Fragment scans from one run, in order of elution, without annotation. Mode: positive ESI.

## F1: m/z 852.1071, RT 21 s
231.083[100]; 644.008[51]; 365.107[10]; 645.007[6]; 232.087[6]; 366.110[3]; 515.022[3]; 622.034[2]

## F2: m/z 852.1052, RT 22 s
231.083[100]; 644.009[44]; 365.104[11]; 232.088[8]; 645.018[8]; 705.984[4]; 366.130[4]

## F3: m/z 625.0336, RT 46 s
622.029[100]; 623.032[20]; 540.006[11]; 477.989[4]; 558.016[4]; 475.994[2]; 393.970[2]; 455.987[2]; 541.007[2]; 413.977[1]

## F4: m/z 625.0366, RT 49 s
622.029[100]; 623.032[19]; 540.007[11]; 477.990[5]; 558.017[4]; 393.971[3]; 475.993[2]; 455.988[2]; 415.973[2]; 541.009[2]

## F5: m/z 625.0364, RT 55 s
622.029[100]; 623.032[19]; 540.006[11]; 477.990[4]; 558.016[4]; 475.995[2]; 455.988[2]; 393.971[2]; 541.010[2]; 415.973[2]

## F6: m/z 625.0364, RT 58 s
622.029[100]; 623.032[19]; 540.006[11]; 477.989[4]; 558.016[4]; 393.971[3]; 475.994[2]; 455.987[2]; 541.010[2]; 413.977[2]

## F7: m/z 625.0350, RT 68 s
622.029[100]; 623.031[19]; 540.006[12]; 477.990[5]; 558.016[4]; 393.971[2]; 475.994[2]; 455.989[2]; 541.007[2]; 413.978[2]

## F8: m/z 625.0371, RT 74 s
622.029[100]; 623.031[19]; 540.006[11]; 477.990[4]; 558.017[4]; 475.993[3]; 393.970[2]; 455.988[2]; 415.972[2]; 541.008[2]

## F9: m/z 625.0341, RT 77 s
622.029[100]; 623.032[19]; 540.007[12]; 477.990[4]; 558.017[4]; 475.994[3]; 455.988[2]; 393.971[2]; 415.973[2]; 413.977[2]

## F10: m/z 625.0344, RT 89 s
622.028[100]; 623.031[20]; 540.006[12]; 477.989[5]; 558.016[4]; 475.994[3]; 455.987[2]; 393.970[2]; 415.971[2]; 541.009[2]

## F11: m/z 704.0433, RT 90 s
644.012[100]; 622.025[13]; 645.012[9]; 602.036[7]; 646.029[5]

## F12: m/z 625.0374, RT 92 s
622.029[100]; 623.032[19]; 540.005[11]; 477.988[4]; 558.017[3]; 455.986[2]; 393.971[2]; 475.993[2]; 413.976[2]; 415.973[2]

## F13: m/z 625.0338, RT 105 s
622.029[100]; 623.031[20]; 540.006[12]; 477.990[4]; 558.017[4]; 393.969[3]; 455.988[2]; 475.993[2]; 413.976[2]; 415.973[2]

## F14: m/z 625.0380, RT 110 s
622.029[100]; 623.032[19]; 540.006[12]; 477.989[4]; 558.017[4]; 393.972[3]; 455.988[3]; 475.994[3]; 413.978[2]; 541.009[2]

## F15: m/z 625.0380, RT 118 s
622.029[100]; 623.031[19]; 540.006[11]; 477.990[4]; 558.017[4]; 393.971[3]; 475.994[2]; 455.988[2]; 415.972[2]; 413.977[1]

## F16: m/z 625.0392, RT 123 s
622.029[100]; 623.032[19]; 540.006[12]; 477.989[4]; 558.016[4]; 475.994[3]; 393.971[3]; 455.987[2]; 541.009[2]; 415.972[2]

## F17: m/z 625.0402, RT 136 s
622.029[100]; 623.032[19]; 540.006[12]; 477.989[5]; 558.016[3]; 393.971[3]; 475.994[3]; 455.989[2]; 413.976[2]; 541.009[2]

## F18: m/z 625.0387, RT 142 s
622.029[100]; 623.031[19]; 540.006[12]; 477.990[5]; 558.017[4]; 475.994[3]; 393.971[2]; 455.987[2]; 541.008[2]; 415.973[2]

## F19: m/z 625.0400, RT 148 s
622.029[100]; 623.031[19]; 540.006[11]; 477.989[4]; 558.017[4]; 475.993[3]; 393.971[2]; 455.987[2]; 413.977[2]; 541.009[2]

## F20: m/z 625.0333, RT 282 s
622.028[100]; 623.031[20]; 540.006[12]; 477.989[4]; 558.016[4]; 475.993[2]; 393.970[2]; 455.988[2]; 415.972[2]; 541.008[2]

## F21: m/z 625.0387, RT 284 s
622.029[100]; 623.031[19]; 540.005[12]; 477.989[4]; 558.016[4]; 393.970[2]; 475.994[2]; 455.988[2]; 415.972[2]; 413.977[2]

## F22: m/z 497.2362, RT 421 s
184.072[100]; 104.107[17]; 478.328[9]; 123.042[7]; 193.082[6]; 237.109[6]; 185.079[4]; 209.080[4]; 137.056[4]; 313.272[3]

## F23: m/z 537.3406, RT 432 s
537.339[100]; 123.041[7]; 295.114[6]; 293.140[5]; 123.080[4]; 209.077[4]; 237.111[4]; 321.202[4]; 197.078[4]; 137.056[3]

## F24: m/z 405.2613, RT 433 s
405.261[100]; 139.007[7]; 157.020[6]; 255.119[6]; 161.131[5]; 190.999[5]; 193.082[5]; 235.129[5]; 121.101[5]

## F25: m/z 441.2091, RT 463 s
123.040[100]; 123.080[50]; 179.069[49]; 181.083[45]; 193.082[42]; 237.109[40]; 197.079[34]; 223.093[32]; 209.080[31]; 157.020[28]

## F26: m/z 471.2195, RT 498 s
251.046[100]; 307.109[77]; 363.173[75]; 209.076[23]; 137.057[22]; 109.100[18]; 123.042[17]; 181.080[14]; 193.085[12]; 207.099[11]

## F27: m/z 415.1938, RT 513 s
413.324[100]; 209.079[20]; 223.096[15]; 123.041[13]; 267.119[11]; 137.058[9]; 255.119[8]; 123.080[8]; 251.087[7]; 139.076[7]

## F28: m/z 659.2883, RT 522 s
659.288[100]; 123.040[12]; 209.079[8]; 283.113[7]; 137.057[7]; 329.157[6]; 341.154[6]; 237.109[5]; 385.180[5]; 181.084[5]

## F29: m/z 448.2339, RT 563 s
167.993[100]; 168.996[11]; 445.366[11]; 169.989[10]; 446.368[4]; 123.081[3]; 209.078[3]; 97.064[2]; 181.081[2]; 305.137[2]

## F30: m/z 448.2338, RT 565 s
167.993[100]; 445.365[12]; 168.995[11]; 169.990[8]; 446.370[5]; 209.078[3]; 389.305[3]; 97.066[3]; 221.114[3]; 123.081[3]

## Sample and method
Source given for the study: food metagenome
Instrument: maXis
Preparation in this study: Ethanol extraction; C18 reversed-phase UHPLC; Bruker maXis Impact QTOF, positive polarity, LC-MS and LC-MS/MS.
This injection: method: C18 RP-UHPLC, maXis Impact, positive mode; extract: ethanol; material: food; setting: Amazon food; food: Cocura pulp (no skin)
Study: UrbanizationGradient Foods
Repository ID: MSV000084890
